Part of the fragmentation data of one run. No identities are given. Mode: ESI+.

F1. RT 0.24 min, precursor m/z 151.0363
mz:82.0140, i:29
mz:86.9932, i:69
mz:96.9889, i:11
mz:100.0245, i:31
mz:105.0033, i:100
mz:106.0061, i:10
mz:106.9998, i:8
mz:110.0095, i:8
mz:118.0346, i:46
mz:119.0374, i:5
mz:123.0143, i:53
mz:124.0148, i:7
mz:128.0199, i:43
mz:146.0308, i:24

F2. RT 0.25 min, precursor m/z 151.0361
mz:82.0144, i:18
mz:86.9921, i:100
mz:96.9885, i:7
mz:100.0243, i:16
mz:101.0225, i:16
mz:105.0037, i:81
mz:106.0041, i:15
mz:110.0062, i:11
mz:118.0342, i:51
mz:119.0353, i:18
mz:123.0154, i:56
mz:124.9949, i:9
mz:128.0227, i:24
mz:146.0322, i:38

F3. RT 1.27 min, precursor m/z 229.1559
mz:81.0322, i:18
mz:85.0283, i:100
mz:87.0469, i:19
mz:94.0474, i:13
mz:103.0363, i:32
mz:109.0999, i:18
mz:128.9521, i:30
mz:140.0193, i:21
mz:142.0893, i:14
mz:154.9636, i:15
mz:156.0751, i:17
mz:158.9803, i:21
mz:182.9287, i:19
mz:229.1583, i:88

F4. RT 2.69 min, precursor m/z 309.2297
mz:79.0537, i:15
mz:80.0580, i:10
mz:85.0274, i:100
mz:120.0850, i:11
mz:121.0998, i:13
mz:136.0752, i:20
mz:142.0637, i:16
mz:144.1029, i:25
mz:156.0006, i:11
mz:156.0787, i:37
mz:179.1309, i:17
mz:190.1220, i:17
mz:218.0139, i:12
mz:290.2080, i:26

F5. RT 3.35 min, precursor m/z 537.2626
mz:83.0855, i:4
mz:95.0890, i:3
mz:96.0405, i:4
mz:105.0708, i:6
mz:107.0881, i:15
mz:109.0687, i:3
mz:119.0854, i:32
mz:123.0555, i:100
mz:124.0430, i:4
mz:124.0589, i:10
mz:133.0674, i:4
mz:135.0809, i:12
mz:184.0726, i:11
mz:512.8867, i:4

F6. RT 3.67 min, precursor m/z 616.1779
mz:468.1086, i:4
mz:482.1194, i:5
mz:483.1273, i:13
mz:484.1318, i:5
mz:496.1540, i:8
mz:497.1432, i:43
mz:498.1505, i:100
mz:499.1521, i:42
mz:500.1577, i:4
mz:555.1731, i:4
mz:557.1650, i:57
mz:558.1675, i:23
mz:614.1884, i:4
mz:616.1799, i:45

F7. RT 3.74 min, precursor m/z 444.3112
mz:82.0673, i:14
mz:98.9843, i:41
mz:123.0551, i:13
mz:143.0086, i:21
mz:151.0096, i:13
mz:151.0602, i:15
mz:196.9898, i:13
mz:199.0731, i:82
mz:201.0797, i:13
mz:299.1632, i:46
mz:333.1408, i:13
mz:394.0239, i:14
mz:399.2489, i:100
mz:410.1694, i:13

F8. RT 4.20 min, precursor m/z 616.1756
mz:469.1123, i:7
mz:482.1179, i:4
mz:483.1240, i:12
mz:484.1260, i:7
mz:496.1529, i:8
mz:497.1415, i:39
mz:498.1481, i:100
mz:499.1515, i:28
mz:500.1577, i:10
mz:555.1702, i:5
mz:557.1642, i:61
mz:558.1644, i:27
mz:614.1811, i:5
mz:616.1765, i:45

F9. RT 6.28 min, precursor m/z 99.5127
mz:74.9405, i:20
mz:76.9937, i:14
mz:86.0044, i:27
mz:88.0043, i:76
mz:92.9502, i:53
mz:93.9540, i:23
mz:95.9512, i:15
mz:97.0086, i:100
mz:97.0467, i:33

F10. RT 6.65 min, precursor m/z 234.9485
mz:89.9507, i:16
mz:90.9487, i:100
mz:100.9467, i:29
mz:113.9658, i:65
mz:118.9170, i:14
mz:126.9672, i:18
mz:131.9715, i:36
mz:137.9698, i:12
mz:152.9623, i:15
mz:169.9444, i:15
mz:184.9302, i:15
mz:188.9226, i:15
mz:196.9498, i:30
mz:203.8505, i:19

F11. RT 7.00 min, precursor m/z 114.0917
mz:74.9369, i:8
mz:79.0520, i:7
mz:86.0984, i:5
mz:89.9501, i:4
mz:90.9481, i:100
mz:96.0811, i:4
mz:100.9428, i:21
mz:108.9587, i:40
mz:114.0915, i:38

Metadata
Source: Mus musculus
Acquired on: maXis
Health: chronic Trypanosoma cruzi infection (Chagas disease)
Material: heart tissue
Title: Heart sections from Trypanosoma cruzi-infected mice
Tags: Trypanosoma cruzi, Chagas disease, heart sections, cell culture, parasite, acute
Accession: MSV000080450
